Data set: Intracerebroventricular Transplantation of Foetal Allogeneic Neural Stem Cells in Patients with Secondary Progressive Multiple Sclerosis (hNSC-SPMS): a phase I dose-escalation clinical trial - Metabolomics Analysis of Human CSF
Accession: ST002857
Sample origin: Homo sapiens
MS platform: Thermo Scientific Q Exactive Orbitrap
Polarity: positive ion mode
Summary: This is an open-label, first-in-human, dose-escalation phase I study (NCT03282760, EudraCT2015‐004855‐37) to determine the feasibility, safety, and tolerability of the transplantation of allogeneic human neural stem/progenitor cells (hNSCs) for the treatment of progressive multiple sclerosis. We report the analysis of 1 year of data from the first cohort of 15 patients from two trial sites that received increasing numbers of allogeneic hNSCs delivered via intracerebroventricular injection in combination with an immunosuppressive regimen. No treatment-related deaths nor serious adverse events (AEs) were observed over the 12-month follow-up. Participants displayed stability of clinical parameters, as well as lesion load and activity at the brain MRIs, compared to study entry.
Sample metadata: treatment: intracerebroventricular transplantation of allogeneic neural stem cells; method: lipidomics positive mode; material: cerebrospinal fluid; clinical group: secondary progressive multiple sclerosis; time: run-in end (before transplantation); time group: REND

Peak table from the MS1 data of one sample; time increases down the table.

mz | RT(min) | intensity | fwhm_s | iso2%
351.0015 | 3.70 | 2.1e4 | 50 | -
260.9279 | 3.70 | 1.6e4 | 23 | -
285.9757 | 3.70 | 1.6e4 | 21 | -
270.0016 | 3.70 | 1.6e4 | 18 | -
768.4111 | 3.70 | 1.4e4 | 44 | -
483.2720 | 3.72 | 7.8e4 | 130 | -
184.1890 | 3.72 | 7.4e4 | 89 | -
968.7694 | 3.72 | 5.5e4 | 7 | -
852.8003 | 3.72 | 4.5e4 | 7 | -
156.0421 | 3.72 | 2.2e4 | 30 | -
394.3460 | 3.72 | 2.2e4 | 79 | -
381.2975 | 3.72 | 1.5e4 | 27 | -
880.8319 | 3.75 | 3.2e4 | 9 | -
401.2321 | 3.75 | 2.7e4 | 79 | -
340.3577 | 3.75 | 1.8e4 | 40 | -
285.2982 | 3.77 | 1.4e5 | 82 | -
312.3261 | 3.77 | 2.6e4 | 94 | -
794.4465 | 3.77 | 1.8e4 | 40 | -
160.1332 | 3.77 | 1.4e4 | 30 | -
972.8988 | 3.79 | 6.5e4 | 16 | 44
394.1797 | 3.79 | 4.3e4 | 85 | -
734.3894 | 3.79 | 2.1e4 | 72 | -
297.2901 | 3.79 | 1.5e4 | 25 | -
706.2094 | 3.79 | 1.2e4 | 12 | -
937.8607 | 3.81 | 9.3e4 | 17 | 38
448.2694 | 3.81 | 8.6e4 | 83 | -
575.1052 | 3.81 | 2.0e4 | 57 | -
439.1883 | 3.81 | 1.6e4 | 22 | -
344.3524 | 3.81 | 1.5e4 | 38 | -
157.0972 | 3.81 | 1.2e4 | 7 | -
341.1748 | 3.83 | 7.4e4 | 87 | -
416.2151 | 3.83 | 2.3e4 | 81 | -
1116.9959 | 3.83 | 2.1e4 | 12 | -
311.3138 | 3.83 | 2.1e4 | 52 | -
241.1733 | 3.83 | 1.7e4 | 68 | -
174.1489 | 3.83 | 1.7e4 | 30 | -
359.1856 | 3.83 | 1.5e4 | 36 | -
614.4836 | 3.83 | 1.4e4 | 27 | -
183.1128 | 3.83 | 1.3e4 | 10 | -
1131.0113 | 3.83 | 1.1e4 | 7 | -
202.1802 | 3.86 | 2.0e4 | 55 | -
419.2069 | 3.88 | 1.9e4 | 59 | -
1286.1859 | 3.90 | 1.5e4 | 14 | -
416.0364 | 3.90 | 1.3e4 | 14 | -
523.1882 | 3.92 | 1.7e4 | 16 | -
433.3314 | 3.92 | 1.4e4 | 25 | -
479.2845 | 3.92 | 1.3e4 | 17 | -
421.2499 | 3.94 | 1.5e4 | 33 | -
181.1699 | 3.94 | 1.2e4 | 14 | -
184.1333 | 3.94 | 1.2e4 | 9 | -
316.3212 | 3.96 | 3.7e4 | 50 | -
408.1177 | 3.96 | 1.2e4 | 16 | -
285.2424 | 3.96 | 1.1e4 | 7 | -
556.4422 | 3.99 | 1.5e4 | 14 | -
449.1490 | 3.99 | 1.2e4 | 22 | -
412.1885 | 4.03 | 5.1e4 | 72 | -
661.3578 | 4.03 | 2.3e4 | 73 | -
454.2361 | 4.03 | 1.7e4 | 27 | -
329.1746 | 4.03 | 1.2e4 | 21 | -
523.0963 | 4.03 | 1.2e4 | 16 | -
493.2587 | 4.05 | 2.6e4 | 78 | -
379.2023 | 4.05 | 1.4e4 | 7 | -
579.5345 | 4.05 | 1.4e4 | 17 | -
437.2088 | 4.05 | 1.1e4 | 17 | -
540.4468 | 4.09 | 1.2e4 | 14 | -
357.1400 | 4.12 | 1.3e4 | 21 | -
396.1752 | 4.16 | 1.6e4 | 39 | -
279.2319 | 4.16 | 1.3e4 | 27 | -
322.3186 | 4.16 | 1.2e4 | 27 | -
142.1227 | 4.18 | 1.7e4 | 65 | -
414.1854 | 4.18 | 1.6e4 | 36 | -
721.4136 | 4.20 | 1.7e4 | 61 | -
401.1961 | 4.20 | 1.6e4 | 56 | -
226.1802 | 4.22 | 4.8e4 | 104 | -
227.0833 | 4.22 | 2.3e4 | 70 | -
144.1020 | 4.22 | 1.6e4 | 13 | -
271.2267 | 4.22 | 1.6e4 | 46 | -
447.0997 | 4.22 | 1.5e4 | 7 | -
135.0805 | 4.25 | 1.2e5 | 87 | -
477.1891 | 4.25 | 6.4e4 | 59 | -
436.1448 | 4.25 | 5.3e4 | 52 | -
205.0038 | 4.25 | 4.8e4 | 79 | -
201.0720 | 4.25 | 2.9e4 | 78 | -
383.2217 | 4.25 | 2.4e4 | 74 | -
473.2898 | 4.25 | 2.4e4 | 79 | -
457.1991 | 4.25 | 1.9e4 | 73 | -
498.2486 | 4.25 | 1.7e4 | 40 | -
452.1233 | 4.25 | 1.6e4 | 18 | -
344.1041 | 4.25 | 1.5e4 | 18 | -
300.1675 | 4.25 | 1.5e4 | 23 | -
197.1285 | 4.25 | 1.4e4 | 27 | -
485.2729 | 4.27 | 2.4e5 | 85 | -
437.2729 | 4.27 | 2.4e5 | 86 | -
436.2336 | 4.27 | 1.4e5 | 85 | -
431.2430 | 4.27 | 1.1e5 | 81 | -
720.4101 | 4.27 | 3.9e4 | 82 | -
413.2323 | 4.27 | 3.2e4 | 98 | -
161.0960 | 4.27 | 3.0e4 | 102 | -
467.2433 | 4.27 | 2.7e4 | 76 | -
575.3200 | 4.27 | 2.4e4 | 79 | -
